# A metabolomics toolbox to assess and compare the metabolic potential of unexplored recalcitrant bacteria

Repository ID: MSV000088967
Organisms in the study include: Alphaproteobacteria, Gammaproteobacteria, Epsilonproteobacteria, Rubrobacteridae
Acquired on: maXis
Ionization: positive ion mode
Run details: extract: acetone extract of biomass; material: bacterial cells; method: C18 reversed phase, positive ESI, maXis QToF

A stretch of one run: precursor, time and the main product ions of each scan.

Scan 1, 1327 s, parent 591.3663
data = [(377.172, 3), (589.348, 3), (589.429, 11), (591.366, 100)]

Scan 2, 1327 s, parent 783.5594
data = [(184.074, 19), (226.951, 6), (750.981, 5), (751.488, 9), (751.990, 6), (781.490, 4), (781.991, 8), (783.559, 100)]

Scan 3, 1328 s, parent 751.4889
data = [(617.382, 14), (618.387, 4), (749.478, 8), (751.489, 100)]

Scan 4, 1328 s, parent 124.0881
data = [(62.929, 2), (64.927, 3), (77.039, 1), (79.054, 2), (82.065, 1), (83.060, 6), (106.065, 2), (107.073, 2), (121.089, 1), (121.967, 1), (122.097, 29), (124.087, 100)]

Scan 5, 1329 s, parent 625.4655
data = [(623.409, 4), (625.466, 100)]

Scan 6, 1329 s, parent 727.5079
data = [(377.174, 3), (591.367, 28), (592.371, 10), (593.364, 3), (725.960, 2), (727.507, 100)]

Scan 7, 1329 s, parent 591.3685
data = [(377.174, 4), (588.897, 2), (589.347, 3), (589.396, 3), (589.429, 10), (591.367, 100)]

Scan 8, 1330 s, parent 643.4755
data = [(640.919, 8), (641.423, 17), (641.925, 13), (643.475, 100)]

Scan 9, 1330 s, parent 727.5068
data = [(377.174, 3), (591.367, 23), (592.369, 7), (727.509, 100)]

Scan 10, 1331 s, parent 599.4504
data = [(596.889, 5), (597.397, 10), (597.900, 8), (599.449, 100)]

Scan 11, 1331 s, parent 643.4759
data = [(226.952, 1), (610.402, 1), (640.918, 6), (641.422, 10), (641.926, 7), (643.475, 100)]

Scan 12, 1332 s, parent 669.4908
data = [(603.364, 3), (669.491, 100)]

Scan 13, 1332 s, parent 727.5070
data = [(377.175, 3), (591.367, 21), (592.369, 8), (725.464, 2), (727.508, 100)]

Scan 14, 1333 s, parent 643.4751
data = [(640.917, 12), (641.421, 15), (641.921, 10), (643.475, 100)]

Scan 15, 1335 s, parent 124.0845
data = [(62.929, 3), (64.927, 3), (77.039, 1), (79.054, 2), (82.065, 1), (83.060, 7), (106.065, 3), (107.073, 2), (121.089, 1), (122.097, 29), (124.087, 100)]

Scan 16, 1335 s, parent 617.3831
data = [(615.365, 7), (617.383, 100)]

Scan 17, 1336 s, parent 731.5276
data = [(593.365, 1), (698.459, 3), (728.971, 5), (729.014, 2), (729.477, 8), (729.975, 5), (731.528, 100)]

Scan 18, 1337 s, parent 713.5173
data = [(713.517, 100)]

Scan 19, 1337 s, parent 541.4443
data = [(539.346, 5), (541.444, 100)]

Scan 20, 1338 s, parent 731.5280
data = [(419.228, 1), (699.465, 1), (728.968, 2), (729.013, 1), (729.475, 3), (729.978, 3), (731.528, 100)]

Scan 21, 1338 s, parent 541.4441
data = [(539.345, 5), (541.443, 100)]

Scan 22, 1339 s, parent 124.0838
data = [(62.929, 3), (64.927, 4), (77.038, 2), (79.054, 3), (82.065, 2), (83.060, 6), (106.065, 2), (107.073, 1), (120.081, 1), (121.088, 1), (121.967, 1), (122.097, 28), (124.087, 100)]

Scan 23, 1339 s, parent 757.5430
data = [(755.489, 2), (757.543, 100)]

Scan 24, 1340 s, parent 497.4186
data = [(90.977, 10), (158.964, 14), (226.952, 33), (495.401, 6), (497.418, 100)]

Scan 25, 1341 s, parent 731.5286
data = [(699.965, 1), (728.970, 2), (729.474, 2), (729.525, 1), (729.974, 2), (731.528, 100)]

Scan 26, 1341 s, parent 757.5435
data = [(755.486, 3), (757.544, 100)]

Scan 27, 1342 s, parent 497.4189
data = [(90.977, 5), (158.964, 5), (226.952, 12), (497.418, 100)]

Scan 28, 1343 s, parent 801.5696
data = [(226.952, 1), (463.252, 1), (801.570, 100)]

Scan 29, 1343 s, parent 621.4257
data = [(618.904, 2), (619.410, 6), (619.438, 11), (619.912, 6), (621.425, 100)]

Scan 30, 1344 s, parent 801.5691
data = [(226.953, 1), (463.252, 1), (801.569, 100)]

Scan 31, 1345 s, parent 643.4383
data = [(576.496, 3), (611.412, 3), (640.915, 2), (641.424, 5), (641.924, 5), (643.439, 100)]

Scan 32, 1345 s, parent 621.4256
data = [(589.398, 3), (618.901, 3), (619.384, 3), (619.413, 9), (619.439, 14), (619.911, 8), (621.426, 100)]

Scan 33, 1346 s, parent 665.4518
data = [(632.420, 2), (633.425, 3), (633.929, 3), (662.929, 3), (663.438, 6), (663.464, 6), (663.937, 4), (665.452, 100)]

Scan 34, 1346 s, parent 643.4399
data = [(233.077, 3), (576.496, 3), (611.413, 3), (611.913, 2), (640.919, 4), (641.423, 7), (641.925, 5), (643.438, 100)]

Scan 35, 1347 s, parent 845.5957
data = [(90.977, 1), (226.951, 2), (233.077, 2), (643.430, 3), (775.554, 2), (845.596, 100)]

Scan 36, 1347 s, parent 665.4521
data = [(632.419, 3), (633.426, 5), (633.928, 3), (662.929, 2), (663.435, 7), (663.463, 6), (663.933, 6), (665.452, 100)]

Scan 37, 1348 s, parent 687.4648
data = [(309.280, 1), (617.383, 9), (618.385, 5), (619.391, 2), (654.430, 2), (654.932, 2), (655.440, 5), (655.940, 3), (684.944, 3), (685.446, 7), (685.949, 5), (687.466, 100)]

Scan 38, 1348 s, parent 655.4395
data = [(591.368, 5), (653.422, 3), (653.927, 4), (655.440, 100)]

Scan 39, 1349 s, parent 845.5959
data = [(226.952, 2), (233.077, 1), (643.430, 2), (644.433, 1), (779.402, 1), (843.601, 1), (845.596, 100)]

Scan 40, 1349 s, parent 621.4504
data = [(211.095, 4), (619.409, 9), (619.438, 21), (619.916, 7), (621.449, 100)]

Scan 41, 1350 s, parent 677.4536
data = [(611.416, 4), (642.433, 3), (675.440, 5), (675.530, 3), (675.942, 4), (677.453, 100)]

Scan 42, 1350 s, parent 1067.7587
data = [(591.365, 1), (771.521, 3), (772.524, 1), (785.501, 2), (843.539, 2), (844.551, 1), (1065.741, 8), (1067.758, 100)]

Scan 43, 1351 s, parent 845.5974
data = [(507.274, 1), (643.432, 1), (845.596, 100)]

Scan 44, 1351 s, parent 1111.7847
data = [(815.548, 4), (816.552, 2), (829.530, 3), (887.570, 2), (1109.769, 6), (1111.783, 100)]

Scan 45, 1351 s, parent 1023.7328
data = [(226.952, 1), (617.381, 1), (727.496, 2), (799.519, 2), (1021.716, 8), (1023.732, 100)]

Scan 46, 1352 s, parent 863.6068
data = [(226.951, 1), (551.304, 2), (591.368, 3), (592.371, 1), (861.574, 2), (863.607, 100)]

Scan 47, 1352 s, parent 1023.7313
data = [(727.499, 1), (741.476, 1), (753.360, 1), (799.518, 3), (800.522, 1), (1021.716, 6), (1023.733, 100)]

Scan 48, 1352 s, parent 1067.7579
data = [(591.363, 1), (771.522, 3), (772.527, 1), (785.501, 1), (843.542, 3), (844.545, 1), (1065.742, 5), (1067.758, 100)]

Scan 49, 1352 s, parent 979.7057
data = [(90.977, 1), (755.489, 2), (977.685, 7), (979.705, 100)]

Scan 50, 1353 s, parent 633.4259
data = [(90.977, 4), (158.965, 1), (226.952, 10), (362.928, 2), (591.367, 1), (592.372, 1), (633.427, 100)]

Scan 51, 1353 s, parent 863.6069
data = [(226.952, 1), (551.305, 1), (591.364, 1), (861.562, 1), (863.607, 100)]

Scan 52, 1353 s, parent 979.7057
data = [(755.489, 1), (977.690, 6), (979.706, 100)]

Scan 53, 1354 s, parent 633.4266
data = [(90.977, 4), (226.952, 7), (294.939, 1), (309.280, 1), (362.928, 2), (591.366, 1), (630.934, 1), (633.427, 100)]

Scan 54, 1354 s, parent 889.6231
data = [(226.951, 1), (551.307, 1), (617.382, 3), (887.627, 2), (889.622, 100)]

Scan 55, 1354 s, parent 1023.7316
data = [(727.493, 1), (799.520, 2), (813.540, 1), (1021.715, 7), (1023.732, 100)]

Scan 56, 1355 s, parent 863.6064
data = [(226.952, 1), (551.304, 1), (591.366, 1), (863.606, 100)]

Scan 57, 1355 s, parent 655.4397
data = [(591.366, 1), (621.427, 1), (621.927, 1), (655.439, 100)]

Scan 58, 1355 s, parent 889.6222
data = [(551.302, 1), (617.379, 3), (618.388, 1), (887.633, 2), (889.622, 100)]

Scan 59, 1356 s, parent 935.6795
data = [(865.614, 2), (933.657, 6), (935.679, 100)]

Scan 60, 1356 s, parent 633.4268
data = [(90.977, 3), (226.952, 9), (362.928, 2), (591.367, 2), (599.411, 1), (630.934, 2), (631.435, 1), (633.426, 100)]

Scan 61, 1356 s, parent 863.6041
data = [(226.951, 1), (551.304, 1), (591.369, 1), (592.371, 1), (863.607, 100)]

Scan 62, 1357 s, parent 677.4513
data = [(305.248, 1), (309.279, 1), (643.440, 2), (675.437, 1), (677.452, 100)]

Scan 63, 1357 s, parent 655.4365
data = [(309.280, 1), (591.366, 1), (621.428, 2), (621.926, 1), (652.947, 1), (653.445, 1), (655.440, 100)]

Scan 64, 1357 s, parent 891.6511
data = [(889.622, 78), (891.652, 100)]

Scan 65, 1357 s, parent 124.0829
data = [(62.929, 20), (64.927, 17), (77.039, 6), (79.054, 5), (82.065, 3), (83.060, 18), (106.065, 7), (107.073, 4), (121.967, 4), (122.097, 100)]

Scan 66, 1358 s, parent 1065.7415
data = [(309.279, 2), (771.523, 2), (772.527, 1), (783.490, 1), (843.544, 3), (844.546, 2), (1063.738, 2), (1065.742, 100)]

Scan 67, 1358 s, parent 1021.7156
data = [(309.279, 2), (727.498, 2), (799.517, 3), (1018.704, 1), (1019.706, 3), (1021.716, 100)]

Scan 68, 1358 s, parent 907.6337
data = [(595.332, 1), (905.599, 1), (907.632, 100)]

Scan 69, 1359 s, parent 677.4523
data = [(309.279, 2), (643.437, 2), (643.942, 2), (677.453, 100)]

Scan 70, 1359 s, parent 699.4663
data = [(632.921, 1), (665.452, 1), (699.466, 100)]

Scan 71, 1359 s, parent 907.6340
data = [(595.330, 2), (907.633, 100)]

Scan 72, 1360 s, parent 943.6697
data = [(943.669, 100)]

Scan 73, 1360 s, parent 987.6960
data = [(987.695, 100)]

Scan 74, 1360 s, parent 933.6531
data = [(595.327, 1), (863.607, 1), (933.654, 100)]
